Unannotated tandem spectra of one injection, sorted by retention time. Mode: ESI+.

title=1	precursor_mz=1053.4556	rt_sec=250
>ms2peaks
185.1263,27.78
235.1077,27.00
258.1068,40.16
300.1570,100.00
405.1784,24.61
419.2279,22.99
447.2254,24.15
460.1871,23.54
478.1971,24.61
576.2664,50.15
704.3260,28.96
833.3645,55.27
834.3710,22.06
1053.4602,21.67
END

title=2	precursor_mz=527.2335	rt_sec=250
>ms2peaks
70.0597,23.77
84.0405,35.69
86.0918,68.16
101.0667,26.20
102.0506,25.22
104.0486,35.30
110.0686,40.65
120.0777,67.72
157.1318,51.12
185.1278,17.16
215.1389,100.00
235.1075,43.36
241.0841,22.02
300.1523,26.68
END

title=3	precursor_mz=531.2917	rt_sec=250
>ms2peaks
70.0598,22.46
84.0403,7.33
86.0917,12.79
101.0665,6.12
120.0783,51.17
121.0800,8.51
215.1378,100.00
216.1413,10.72
273.1634,7.07
314.1512,8.06
331.1746,8.19
442.2084,7.56
459.2343,10.46
527.3026,6.51
END

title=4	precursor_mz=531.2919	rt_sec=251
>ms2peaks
70.0602,37.23
84.0400,9.61
84.0750,6.53
86.0916,17.87
101.0669,10.20
115.0815,6.19
120.0783,46.41
169.1329,6.50
215.1380,100.00
216.1420,11.06
314.1489,11.30
331.1746,12.96
442.2117,10.37
459.2300,13.93
END

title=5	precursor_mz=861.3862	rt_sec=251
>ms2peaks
70.0602,13.62
86.0918,17.63
112.0835,9.31
120.0769,35.13
130.0620,15.23
132.0768,7.67
136.0733,28.15
141.1007,9.51
159.0901,43.53
160.0926,7.57
850.3710,8.22
854.1434,7.20
857.1283,8.19
861.3859,100.00
END

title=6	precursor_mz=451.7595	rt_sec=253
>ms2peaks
70.0599,8.13
86.0918,29.49
113.0675,7.98
128.1034,9.89
173.1269,100.00
185.1008,20.37
201.1201,8.56
237.1335,20.54
254.1617,43.60
259.1544,8.25
302.1714,13.46
373.2361,12.60
384.2079,9.69
401.2308,18.46
END

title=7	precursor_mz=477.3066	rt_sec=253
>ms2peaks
86.0916,100.00
129.0988,13.67
130.0838,12.41
147.1116,13.38
155.0794,35.84
199.1787,66.36
200.1843,14.42
218.1490,28.66
227.1753,43.70
284.1237,88.33
285.1274,11.49
300.1577,18.84
369.2150,12.41
397.2090,25.27
END

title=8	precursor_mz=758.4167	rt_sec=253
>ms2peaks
70.0606,15.43
86.0921,23.75
120.0762,7.10
159.0751,6.45
173.0893,9.99
185.1617,5.50
187.1067,100.00
188.1113,14.62
270.1109,5.43
270.1476,8.11
288.1567,23.10
460.2376,5.21
558.2969,6.95
571.2676,7.24
END

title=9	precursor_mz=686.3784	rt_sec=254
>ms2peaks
70.0600,31.08
84.0396,11.87
86.0927,26.22
112.0828,21.81
115.0830,10.91
120.0779,100.00
130.0621,49.66
132.0781,15.99
136.0733,82.76
141.1003,10.03
159.0895,73.39
191.1157,11.06
197.1033,10.19
325.1676,13.04
END

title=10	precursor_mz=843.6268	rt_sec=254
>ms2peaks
70.0601,16.31
86.0917,30.31
112.0839,10.80
120.0779,33.48
130.0618,17.23
136.0732,28.58
141.1000,10.19
159.0899,43.27
170.0602,6.17
832.3740,8.44
836.3829,7.16
836.6255,7.30
839.3675,7.35
843.6261,100.00
END

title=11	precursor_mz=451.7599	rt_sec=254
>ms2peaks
70.0609,12.09
86.0915,28.88
113.0672,10.91
120.0771,14.09
173.1265,100.00
174.1315,11.02
185.0989,12.92
194.1273,11.68
237.1340,29.81
254.1606,33.20
302.1756,9.27
373.2335,17.42
384.2014,10.25
401.2314,15.62
END

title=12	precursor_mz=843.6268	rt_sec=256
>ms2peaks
70.0602,15.88
86.0921,29.05
112.0837,11.09
115.0836,6.52
120.0772,26.32
130.0620,14.56
136.0733,27.25
141.1008,8.56
159.0900,38.72
170.0584,6.65
832.3763,5.75
832.6180,6.02
836.6301,8.09
843.6261,100.00
END

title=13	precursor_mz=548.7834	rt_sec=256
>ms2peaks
70.0598,20.06
110.0682,9.06
120.0785,10.39
125.0671,14.87
136.0732,100.00
137.0775,8.54
159.0891,24.95
235.1432,36.38
256.1450,29.61
263.1388,10.52
284.1384,9.87
404.2279,14.61
417.7184,24.04
418.2170,12.24
END

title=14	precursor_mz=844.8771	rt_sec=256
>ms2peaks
70.0594,14.63
86.0919,24.90
112.0841,13.94
120.0783,32.57
130.0620,14.33
136.0729,39.09
141.1008,10.65
159.0902,37.18
815.3581,7.59
832.8749,9.25
839.1223,8.31
843.1273,57.92
843.3754,100.00
844.8754,8.01
END

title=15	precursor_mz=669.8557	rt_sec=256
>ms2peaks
70.0601,20.63
86.0922,26.64
110.0679,20.19
120.0770,100.00
121.0782,14.03
130.0623,20.52
132.0766,16.89
136.0730,43.58
159.0901,40.33
187.1071,46.24
251.1226,26.05
466.2798,14.34
494.2727,18.46
607.3588,17.43
END

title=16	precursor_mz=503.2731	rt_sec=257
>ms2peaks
70.0597,21.17
72.0761,37.45
86.0922,51.90
120.0776,100.00
169.0961,35.11
175.1171,22.22
201.1232,47.49
214.1173,29.10
230.0762,57.32
249.1245,25.10
271.1774,32.76
329.1434,25.17
417.2444,24.74
451.2268,35.62
END

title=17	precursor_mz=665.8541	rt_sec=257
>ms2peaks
72.0744,17.50
86.0920,37.52
129.0988,27.42
141.1016,17.66
145.0944,78.22
159.0896,47.71
173.0904,100.00
183.1122,15.65
186.1218,27.76
214.1192,23.67
217.0801,15.27
229.1181,31.35
286.1761,22.19
613.3353,17.13
END

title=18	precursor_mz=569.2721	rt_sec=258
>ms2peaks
84.0401,21.90
101.0677,17.26
110.0679,79.74
118.0831,14.23
120.0770,28.83
136.0730,47.17
166.0608,14.00
183.1120,12.87
192.1018,12.12
207.1212,12.48
235.1183,26.76
237.1227,100.00
238.1261,16.47
265.1195,15.32
END

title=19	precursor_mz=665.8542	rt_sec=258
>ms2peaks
84.0771,16.13
86.0914,53.27
129.0991,31.49
136.0728,21.57
141.0998,18.43
145.0949,98.58
159.0901,80.08
173.0906,100.00
186.1232,23.88
214.1195,24.93
229.1165,32.84
245.0776,16.71
286.1759,26.49
300.1710,19.78
END

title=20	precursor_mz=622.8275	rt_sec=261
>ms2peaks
86.0922,90.80
110.0714,38.17
120.0790,68.29
129.0974,58.67
201.1234,38.17
244.0922,44.98
245.0724,51.83
351.9666,32.13
393.9691,63.48
455.9885,39.37
475.9915,42.97
477.9924,50.21
540.0072,100.00
558.0118,85.16
END

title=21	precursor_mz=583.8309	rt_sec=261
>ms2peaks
84.0404,23.55
84.0770,32.86
86.0918,66.99
101.0668,21.03
129.0997,100.00
183.0748,24.79
186.1228,33.06
200.1017,32.13
212.1018,65.04
214.1184,20.69
297.1571,23.03
325.1875,50.00
386.1783,29.15
515.2268,20.95
END

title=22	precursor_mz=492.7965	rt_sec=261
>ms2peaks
86.0916,74.51
102.0505,100.00
112.0838,21.29
115.0465,56.20
129.1001,21.29
157.1325,25.51
187.0703,50.05
197.1028,58.20
201.0853,19.18
214.1285,19.79
244.0934,89.11
310.1878,56.40
398.2558,28.15
458.3141,26.03
END

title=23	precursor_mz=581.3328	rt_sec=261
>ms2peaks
84.0765,33.64
86.0924,67.43
101.0665,21.24
129.0989,100.00
184.1066,21.47
186.1235,60.35
187.1408,21.41
200.1036,40.53
212.1007,69.78
226.1170,44.17
299.1721,24.88
325.1874,43.65
386.1820,31.35
515.2216,30.93
END

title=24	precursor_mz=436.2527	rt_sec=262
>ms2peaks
84.0396,42.85
84.0754,44.65
86.0931,36.21
102.0512,40.58
112.0824,18.86
129.0989,100.00
186.1228,48.93
209.0950,29.64
226.1216,38.21
243.1508,15.78
271.1519,50.44
314.1958,51.22
369.1542,25.07
386.1797,63.43
END

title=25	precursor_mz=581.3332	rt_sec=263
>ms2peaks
70.0597,24.95
84.0395,14.89
84.0761,63.18
86.0919,67.04
102.0514,15.01
120.0785,18.12
129.0995,100.00
186.1225,36.62
212.1038,26.05
226.1202,44.97
229.1552,21.45
233.1518,27.44
386.1822,35.77
515.2230,24.04
END

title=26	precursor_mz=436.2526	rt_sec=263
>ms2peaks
84.0401,42.16
84.0767,52.59
86.0920,33.40
102.0513,35.42
112.0859,23.16
129.0995,100.00
184.1089,16.24
186.1204,37.08
209.0898,23.52
226.1221,30.81
271.1550,16.52
314.1952,22.33
369.1489,18.73
386.1778,44.75
END

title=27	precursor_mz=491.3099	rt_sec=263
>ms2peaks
70.0600,23.49
84.0400,21.59
86.0918,100.00
102.0513,47.85
155.0793,38.96
203.1395,24.65
225.1711,50.00
242.1963,25.66
253.1650,29.64
284.1263,40.65
355.2819,32.79
366.2491,28.03
383.2777,59.52
468.3673,86.52
END

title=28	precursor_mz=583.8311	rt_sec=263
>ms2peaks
70.0600,22.30
84.0764,29.47
86.0917,43.87
120.0784,13.60
129.0991,100.00
136.0735,14.15
186.1217,49.95
201.1227,18.41
215.1383,20.85
226.1189,37.45
386.1809,29.47
499.3251,11.88
515.2199,16.14
539.7593,12.24
END

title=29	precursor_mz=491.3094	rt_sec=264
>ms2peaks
70.0602,26.54
86.0919,100.00
102.0512,25.98
155.0797,27.51
225.1703,62.70
242.1981,18.19
253.1675,36.55
284.1227,32.67
355.2824,41.41
366.2531,26.61
383.2784,41.26
451.3416,15.62
468.3672,69.14
469.3684,17.61
END

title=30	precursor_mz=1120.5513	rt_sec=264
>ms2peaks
251.1025,10.86
380.1468,35.74
398.1683,30.59
493.2314,10.30
497.2353,28.49
498.2379,7.42
610.3174,7.56
611.3096,8.04
628.3302,100.00
629.3322,31.49
741.4135,15.58
890.3861,14.86
989.4554,16.19
1120.5471,24.89
END

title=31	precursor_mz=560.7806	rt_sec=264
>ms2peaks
70.0595,9.46
86.0913,17.49
132.0980,14.18
136.0732,17.98
213.0870,18.65
223.1070,100.00
224.1100,12.11
251.1026,40.62
270.1084,16.65
287.1339,26.98
370.1734,16.49
380.1477,30.91
381.1486,9.23
398.1685,27.54
END

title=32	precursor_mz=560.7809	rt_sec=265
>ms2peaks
72.0758,13.98
86.0923,38.40
132.1001,14.40
136.0728,16.80
213.0853,25.15
223.1071,100.00
224.1123,15.17
242.1493,14.98
251.1016,39.97
270.1085,18.99
287.1356,21.46
370.1696,10.39
380.1463,27.08
398.1685,17.80
END

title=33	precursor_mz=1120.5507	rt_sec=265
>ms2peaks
223.1078,7.96
251.1016,10.39
380.1471,32.98
398.1689,27.93
493.2302,13.18
497.2364,27.22
611.3094,9.92
628.3313,100.00
629.3361,29.86
630.3351,8.07
741.4134,15.87
890.3874,14.27
989.4532,15.06
1120.5488,18.59
END

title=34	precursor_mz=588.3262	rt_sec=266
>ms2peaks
86.0919,36.87
120.0774,100.00
121.0809,9.26
199.1796,10.66
215.1372,14.43
227.1753,7.32
231.0944,23.23
233.1651,57.32
234.1667,12.90
244.0919,14.22
261.1595,16.04
344.1653,8.35
460.2530,12.07
573.3367,18.15
END

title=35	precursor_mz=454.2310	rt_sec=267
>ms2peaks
70.0598,35.82
86.0922,100.00
102.0498,13.57
113.0678,24.21
120.0763,49.32
132.1018,20.36
173.1278,28.52
184.0724,19.08
199.1801,18.55
202.0798,21.79
230.0769,77.29
238.1179,23.90
255.1410,16.66
343.1619,22.33
END

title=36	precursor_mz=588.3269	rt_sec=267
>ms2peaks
86.0910,45.68
120.0780,49.56
185.0915,8.11
199.1774,24.13
203.1025,58.30
227.1741,14.48
231.0968,100.00
232.1016,13.73
233.1644,18.13
245.1834,9.28
261.1566,10.15
344.1793,35.96
460.2578,10.09
573.3309,10.64
END

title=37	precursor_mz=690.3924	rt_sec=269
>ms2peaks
86.0925,47.41
102.0538,14.40
129.0983,18.84
159.0890,15.43
173.0898,28.96
199.1795,18.24
201.0867,100.00
202.0894,10.27
215.1380,19.57
227.1733,15.06
243.1345,46.90
314.1700,57.03
315.1781,11.82
356.2203,14.04
END

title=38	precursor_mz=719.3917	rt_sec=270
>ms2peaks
70.0600,18.41
110.0680,26.59
120.0769,31.52
141.1004,28.66
169.0964,52.20
187.1428,21.22
215.1379,19.27
286.1775,100.00
287.1786,19.62
466.2809,35.86
494.2727,48.85
495.2768,14.84
607.3550,35.30
608.3596,13.22
END

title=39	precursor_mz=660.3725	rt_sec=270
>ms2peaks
86.0908,19.13
101.0669,78.22
120.0780,12.61
143.1147,33.33
171.1117,43.92
185.0912,17.10
215.1381,100.00
216.1412,21.94
248.1376,15.60
276.1357,9.61
299.1722,77.44
300.1755,15.94
362.2068,22.95
415.2554,14.73
END

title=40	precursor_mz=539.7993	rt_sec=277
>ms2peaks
72.0753,27.91
86.0934,39.67
118.0823,28.52
129.0987,35.57
130.0628,14.17
184.1059,36.89
189.1208,13.55
200.1385,14.79
212.1034,94.58
297.1567,100.00
325.1505,31.91
325.1861,29.96
342.2135,19.43
453.2502,16.85
END

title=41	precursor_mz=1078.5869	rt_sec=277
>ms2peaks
212.1029,51.17
297.1626,16.66
297.1927,20.64
325.1533,47.19
325.1862,55.47
438.2352,45.36
453.2487,80.91
524.2847,38.55
641.3644,100.00
642.3646,33.67
649.3265,15.83
762.4176,27.61
763.4165,11.77
961.5083,12.02
END

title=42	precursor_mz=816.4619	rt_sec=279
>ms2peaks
86.0917,26.68
159.0895,31.27
272.1758,100.00
297.1559,43.53
300.1698,31.54
315.1671,39.58
400.2562,20.31
428.2509,22.42
483.2358,23.44
501.2468,27.73
586.3328,20.35
596.3187,19.13
614.3312,25.02
816.4596,21.88
END

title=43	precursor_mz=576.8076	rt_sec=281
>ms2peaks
72.0760,7.38
84.0767,7.85
86.0929,9.64
120.0778,100.00
121.0809,7.57
129.0984,7.26
159.0907,13.24
201.1179,6.05
215.1381,5.99
219.1482,32.93
230.0762,14.73
247.1456,6.02
288.2065,9.92
564.3162,21.40
END

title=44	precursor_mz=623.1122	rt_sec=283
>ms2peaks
84.0798,20.61
86.0930,41.52
110.0654,26.46
129.0986,63.38
201.1235,23.08
223.1587,28.61
251.1505,19.08
253.1637,17.84
299.2117,18.15
393.9706,40.62
413.9742,18.46
477.9850,32.31
540.0042,100.00
558.0164,35.07
END

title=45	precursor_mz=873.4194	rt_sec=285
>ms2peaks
86.0923,36.45
231.0617,21.97
256.1579,9.09
273.0732,23.58
360.1087,10.80
370.0852,10.51
388.0995,94.78
389.1069,11.36
473.1913,34.84
501.1829,100.00
502.1848,21.12
572.2224,67.04
573.2235,31.05
643.2490,24.15
END

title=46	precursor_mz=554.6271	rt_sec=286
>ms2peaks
86.0919,21.12
112.0859,7.89
115.0829,7.17
120.0778,100.00
121.0812,10.94
165.1006,42.99
166.0843,11.84
186.0890,7.01
201.1207,6.88
230.0793,7.59
242.0792,8.95
259.1082,15.99
276.1337,25.22
279.1694,6.16
END

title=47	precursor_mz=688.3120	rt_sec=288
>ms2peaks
84.0378,6.70
86.0902,10.02
104.0493,33.84
130.0622,10.23
159.0895,100.00
160.0954,8.80
240.0974,46.39
241.0977,6.27
290.1313,22.08
301.1542,35.84
318.1271,20.03
318.1815,14.60
371.1412,16.44
557.2213,12.07
END

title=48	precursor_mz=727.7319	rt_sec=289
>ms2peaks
86.0919,60.30
120.0770,43.19
129.0988,14.16
136.0723,18.88
187.1423,100.00
188.1458,12.61
203.0653,13.45
215.1385,18.44
229.1556,11.88
230.0770,15.84
316.1487,17.27
349.1514,16.03
377.1414,17.46
523.3224,15.99
END

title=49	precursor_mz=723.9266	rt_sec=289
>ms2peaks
86.0925,66.89
120.0780,34.28
136.0732,15.50
187.1428,100.00
188.1466,14.83
212.1010,18.02
215.1379,20.53
229.1572,19.27
230.0794,21.20
316.1504,47.19
349.1533,16.09
377.1430,23.47
426.2727,14.16
523.3270,27.25
END

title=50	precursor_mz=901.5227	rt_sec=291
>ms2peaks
215.1405,20.80
243.1347,23.84
268.1672,24.30
286.1765,17.10
302.1337,24.58
314.1724,17.65
387.2242,30.49
415.2224,100.00
416.2246,24.68
500.3111,37.26
528.3036,51.76
529.3075,21.90
641.3852,37.99
657.3488,16.17
END

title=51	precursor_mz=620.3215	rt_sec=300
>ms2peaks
86.0931,17.31
110.0684,19.75
120.0772,44.41
159.0904,14.39
162.0905,20.52
207.1125,100.00
208.1173,18.84
230.0751,13.01
235.1090,22.06
288.1996,18.23
475.9934,20.21
540.0034,43.19
558.0103,18.69
564.3162,25.59
END

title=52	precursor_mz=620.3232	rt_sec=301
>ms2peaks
86.0933,39.99
110.0685,30.10
120.0786,41.06
162.0911,21.72
207.1115,100.00
208.1162,26.66
235.1058,34.20
329.1442,21.94
331.9561,24.30
393.9718,20.86
415.9713,15.92
477.9889,39.36
540.0051,71.63
564.3145,20.86
END

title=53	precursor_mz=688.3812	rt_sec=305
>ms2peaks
70.0603,26.27
72.0760,21.57
86.0904,28.25
102.0509,22.66
120.0776,20.21
136.0725,100.00
159.0895,24.63
244.0902,26.00
256.1402,21.66
284.1407,22.84
315.1274,19.13
417.7200,48.46
551.2939,47.02
641.3480,22.11
END

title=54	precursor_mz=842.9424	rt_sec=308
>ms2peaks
86.0921,13.92
120.0781,62.99
129.0984,8.58
165.1009,41.97
185.0921,9.41
214.1544,9.16
248.1385,9.44
259.1089,13.71
259.1400,10.23
276.1349,100.00
277.1399,9.86
370.1750,9.61
389.2211,22.38
498.2738,9.07
END

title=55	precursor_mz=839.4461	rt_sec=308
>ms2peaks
86.0914,10.97
120.0782,62.45
121.0818,9.58
165.1007,55.71
248.1387,10.00
259.1064,16.19
261.1609,10.97
276.1354,100.00
277.1393,15.91
370.1723,9.38
372.1975,9.79
389.2186,29.86
635.3769,8.47
726.3802,9.31
END

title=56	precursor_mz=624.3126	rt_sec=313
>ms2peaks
72.0764,4.43
110.0686,12.43
120.0766,4.18
129.0998,7.46
197.0761,5.22
247.1117,5.88
393.9713,4.85
415.9702,6.19
455.9908,5.40
475.9885,4.61
477.9881,6.92
540.0011,18.07
558.0183,8.92
622.0313,100.00
END

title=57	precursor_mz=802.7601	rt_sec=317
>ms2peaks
72.0770,12.13
102.0502,10.29
136.0734,31.49
181.0601,12.48
199.0722,10.22
217.0813,93.26
245.0769,100.00
246.0786,10.84
344.1429,12.00
417.7196,16.64
418.2204,11.93
551.3002,11.45
641.3486,11.72
737.3674,11.86
END

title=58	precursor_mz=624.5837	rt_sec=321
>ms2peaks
86.0898,4.45
110.0680,5.75
123.0391,4.38
136.0778,6.57
289.9374,4.24
331.9571,4.11
393.9714,6.92
455.9899,7.73
477.9903,11.16
540.0092,16.36
558.0278,7.39
622.0309,100.00
623.0385,19.03
END

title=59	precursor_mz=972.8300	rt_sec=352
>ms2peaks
72.0760,8.67
120.0770,13.42
136.0739,53.47
166.0829,18.04
217.0822,55.66
244.0886,9.24
245.0758,100.00
253.1180,22.97
284.1404,13.73
344.1465,11.49
492.7426,11.87
605.8237,9.11
655.3571,9.31
672.8216,17.14
END

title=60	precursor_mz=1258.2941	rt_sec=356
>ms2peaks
86.0925,8.62
213.0879,14.59
245.0769,13.83
284.1255,16.58
383.1971,10.23
385.1729,7.20
401.2029,100.00
402.2072,18.37
502.2494,11.55
503.2657,8.71
553.2512,10.70
589.2864,7.95
655.3618,7.29
655.8655,7.01
END

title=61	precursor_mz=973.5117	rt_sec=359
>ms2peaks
86.0919,20.23
120.0774,31.01
129.1001,16.24
136.0735,100.00
145.0957,40.60
159.0904,70.61
166.0847,37.99
173.0893,58.74
186.1203,17.69
253.1162,37.04
286.1775,57.86
472.2601,18.77
672.8224,27.95
673.3232,17.76
END

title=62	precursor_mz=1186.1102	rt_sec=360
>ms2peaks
171.0719,4.97
185.0867,5.45
189.1230,7.38
213.0829,15.80
237.1396,9.94
284.1239,20.69
286.1685,6.90
350.2118,5.21
401.1502,5.53
401.2054,100.00
402.2093,10.99
451.2675,8.58
472.2529,7.46
502.2488,14.27
END

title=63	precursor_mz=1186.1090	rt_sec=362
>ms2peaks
159.0902,7.86
173.0911,8.12
185.0902,5.99
189.1250,5.63
213.0873,21.08
237.1399,7.66
284.1252,23.67
286.1770,6.55
383.1912,10.11
401.2046,100.00
402.2073,14.33
403.2104,6.35
502.2527,18.07
756.4384,7.40
END

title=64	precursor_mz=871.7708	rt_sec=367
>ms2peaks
86.0914,27.83
104.0486,23.96
120.0768,20.75
127.0834,39.21
143.1156,28.30
175.0883,59.57
203.0831,59.42
246.0901,14.20
260.1068,100.00
261.1052,16.60
302.1535,14.16
345.1967,36.13
373.1901,25.02
716.8951,14.20
END

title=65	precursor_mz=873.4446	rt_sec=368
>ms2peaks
86.0923,32.45
104.0500,18.99
120.0777,16.02
127.0834,30.86
143.1159,39.26
175.0881,63.48
203.0835,51.71
246.0903,19.68
260.1060,100.00
261.1083,19.02
345.1965,44.41
373.1917,29.83
716.8977,22.50
717.4003,18.18
END

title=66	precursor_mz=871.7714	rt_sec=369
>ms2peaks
86.0921,39.09
104.0491,26.73
120.0778,18.91
127.0838,39.67
143.1161,35.08
175.0889,62.84
203.0842,45.36
246.0914,17.74
260.1070,100.00
345.1959,33.57
373.1924,20.57
716.8997,19.21
717.4012,16.21
831.9362,15.41
END

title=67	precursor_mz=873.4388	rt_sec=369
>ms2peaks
86.0917,32.08
104.0491,23.58
120.0772,14.77
127.0832,32.52
143.1156,28.66
175.0886,52.88
203.0839,54.39
246.0910,17.60
260.1068,100.00
302.1550,16.72
345.1960,40.84
373.1886,22.42
716.8947,21.73
717.4009,13.96
END

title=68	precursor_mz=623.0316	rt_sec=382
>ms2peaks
393.9731,22.69
413.9765,25.43
455.9868,45.38
475.9953,35.40
477.9862,57.06
478.9834,19.59
540.0034,100.00
558.0198,39.18
623.0302,79.01
END

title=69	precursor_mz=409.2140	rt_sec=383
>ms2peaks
144.0433,4.36
164.1051,13.55
172.0373,100.00
173.0406,13.10
174.0355,5.28
190.0493,40.50
191.0555,5.90
195.0986,5.67
281.0884,5.74
335.1420,29.10
336.1495,9.95
353.1503,18.60
END

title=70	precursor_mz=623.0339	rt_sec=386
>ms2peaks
86.0934,22.19
136.0653,21.52
179.1005,19.87
279.1201,22.84
393.9731,21.20
413.9705,44.02
455.9864,32.45
475.9923,33.12
477.9854,33.44
540.0098,71.52
558.0182,52.32
623.0306,100.00
END

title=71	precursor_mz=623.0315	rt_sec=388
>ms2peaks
123.0406,31.79
136.0712,33.12
137.0533,24.84
195.0980,22.18
277.1523,21.19
335.2206,20.19
349.2173,23.51
455.9896,32.45
475.9971,38.09
477.9854,36.10
540.0086,100.00
558.0185,27.48
623.0305,76.49
END

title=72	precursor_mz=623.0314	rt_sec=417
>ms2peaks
113.0584,17.98
123.0375,23.47
123.0776,41.45
237.1111,17.38
325.1613,17.67
331.9549,17.67
393.9725,36.59
455.9878,31.09
477.9844,39.03
540.0070,82.59
541.0126,25.29
558.0146,27.14
623.0317,100.00
END

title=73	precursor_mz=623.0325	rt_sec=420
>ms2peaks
86.0917,42.24
123.0410,33.87
136.0724,66.96
137.0538,39.46
179.0752,27.50
197.0827,25.52
249.1588,30.69
321.1682,25.10
393.9745,30.28
413.9750,27.50
477.9903,84.90
536.2534,26.69
540.0037,79.70
623.0299,100.00
END

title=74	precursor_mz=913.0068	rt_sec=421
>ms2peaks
86.0918,63.04
136.0730,44.38
197.1292,19.71
199.1784,16.96
215.1367,24.95
242.1479,18.16
243.1345,100.00
249.1598,39.01
261.1440,31.30
277.1544,41.92
348.1958,30.66
419.2321,33.28
518.3014,22.05
631.3795,15.05
END

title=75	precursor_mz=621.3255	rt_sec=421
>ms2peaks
113.0561,32.81
136.0708,100.00
181.0809,35.13
209.0762,22.78
242.1497,23.55
393.9738,37.45
415.9712,35.91
477.9926,62.16
540.0043,52.88
550.2449,22.78
558.0198,45.56
END

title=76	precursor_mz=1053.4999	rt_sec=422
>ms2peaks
255.0953,65.38
273.1086,38.13
358.1998,24.52
386.1928,100.00
387.1954,21.57
512.2462,30.76
515.2358,53.56
598.2747,37.74
616.2804,26.34
659.3138,32.98
669.3109,73.44
758.3867,21.57
873.4078,23.22
986.5004,22.56
END

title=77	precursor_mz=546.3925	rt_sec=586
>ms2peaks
95.0798,8.15
97.0628,9.12
98.9811,9.42
123.0748,8.06
161.1310,6.60
181.0883,10.10
249.1137,6.31
374.3795,100.00
375.3782,25.93
392.3923,16.50
393.3959,6.51
472.3628,12.72
489.3220,6.89
546.3886,6.79
END

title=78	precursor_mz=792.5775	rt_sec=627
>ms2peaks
109.0983,2.15
124.9972,3.68
184.0720,100.00
185.0740,11.80
265.2511,3.06
341.3035,2.40
605.5515,21.74
606.5524,8.81
END

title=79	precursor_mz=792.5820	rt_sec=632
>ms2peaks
86.0932,3.11
109.0971,2.26
184.0722,100.00
185.0756,10.10
186.0780,3.06
267.2649,2.13
341.3042,2.21
352.2888,2.08
605.5527,21.29
606.5574,7.73
END

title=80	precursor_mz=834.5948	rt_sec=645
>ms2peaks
123.0380,12.26
184.0717,100.00
185.0746,9.32
236.2396,57.67
237.2413,9.64
254.2492,12.92
264.2692,56.15
265.2712,11.66
282.2797,12.10
462.4732,5.72
474.4737,12.54
492.4761,41.53
493.4807,9.43
816.5887,6.38
END

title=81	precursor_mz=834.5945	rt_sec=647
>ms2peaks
146.9804,7.06
184.0726,100.00
185.0733,9.48
236.2376,69.97
237.2403,16.60
254.2455,9.17
255.1212,6.91
264.2690,59.23
265.2722,11.24
282.2797,15.52
462.4647,6.49
474.4737,13.82
492.4785,35.30
493.4821,13.76
END

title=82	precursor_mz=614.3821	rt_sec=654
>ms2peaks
123.0390,19.06
138.0522,72.90
144.0645,11.68
168.0645,13.42
181.0815,12.46
186.0736,7.21
195.0983,6.99
204.0887,7.71
252.2690,7.49
253.1087,8.44
264.2692,100.00
265.2734,26.39
282.2746,7.66
311.1471,10.57
END

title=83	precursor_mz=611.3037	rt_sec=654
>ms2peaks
123.0369,10.53
137.0550,6.00
138.0525,62.84
144.0636,8.79
168.0643,16.36
181.0823,10.65
204.0864,6.46
221.1132,6.11
237.1101,8.50
252.2693,13.56
264.2701,100.00
265.2720,10.30
282.2791,13.73
520.5126,7.10
END

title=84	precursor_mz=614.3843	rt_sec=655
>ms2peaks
123.0403,9.09
126.0513,10.94
137.0550,5.20
138.0524,64.55
144.0620,4.70
168.0635,14.60
186.0748,5.84
204.0855,7.59
252.2682,7.62
253.1076,4.70
264.2686,100.00
265.2722,16.14
282.2815,11.44
520.5042,5.97
END

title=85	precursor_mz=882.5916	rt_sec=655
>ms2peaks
123.0384,10.55
146.9813,3.71
179.1042,4.54
183.0613,5.01
184.0721,100.00
185.0780,9.25
193.0814,3.95
339.1727,4.77
339.2867,4.54
341.3062,4.01
405.2193,6.19
627.5386,7.31
879.6083,3.89
882.5916,40.26
END

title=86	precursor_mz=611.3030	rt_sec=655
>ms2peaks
123.0392,14.65
126.0520,6.41
137.0575,5.80
138.0526,71.83
168.0629,19.19
186.0739,7.20
204.0889,9.64
209.0807,7.20
251.1253,5.71
252.2685,12.90
264.2686,100.00
265.2708,9.25
282.2787,11.21
520.5073,6.24
END

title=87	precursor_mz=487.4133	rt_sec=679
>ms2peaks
123.0399,10.30
181.0837,8.61
209.0976,3.87
235.1243,4.12
313.1719,3.56
485.2773,3.87
485.3965,12.36
487.4128,100.00
END

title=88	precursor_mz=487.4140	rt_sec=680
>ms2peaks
97.0606,4.35
109.0944,4.89
123.0357,8.89
179.0671,4.47
181.0844,9.07
183.0591,6.03
195.0990,4.47
197.0806,4.59
209.0750,6.45
255.1232,4.47
279.1548,4.53
293.1824,3.52
485.3980,13.72
487.4129,100.00
END

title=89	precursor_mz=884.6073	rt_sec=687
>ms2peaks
123.0396,3.96
137.0547,1.47
184.0731,19.26
195.1028,1.49
251.1273,1.62
267.1195,2.01
293.1321,1.62
295.1467,2.26
341.3053,2.26
355.1733,1.41
365.0987,1.76
423.1938,1.68
627.5363,3.63
884.6078,100.00
END

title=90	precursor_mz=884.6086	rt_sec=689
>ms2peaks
123.0400,5.23
137.0562,2.19
184.0716,20.52
197.0793,2.13
223.0929,3.59
239.1256,1.99
253.1093,2.02
283.0185,3.10
293.1403,1.99
339.2889,2.02
341.3104,3.42
599.4639,1.84
627.5341,3.22
884.6081,100.00
END

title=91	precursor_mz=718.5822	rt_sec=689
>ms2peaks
123.0368,7.48
181.0813,6.31
184.0721,100.00
185.0737,5.69
264.2693,9.83
282.2787,15.76
283.2812,5.14
300.2905,15.80
318.2985,6.31
361.2794,5.24
520.5071,5.55
538.5209,30.81
539.5202,12.35
556.5340,6.87
END

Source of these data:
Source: Homo sapiens
MS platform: maXis
Method: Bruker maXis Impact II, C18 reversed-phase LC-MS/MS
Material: sputum
Clinical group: cystic fibrosis
Extract: ethyl acetate and methanol
Title: Longitudinal CF Sputum Samples
Tags: Cystic Fibrosis
MassIVE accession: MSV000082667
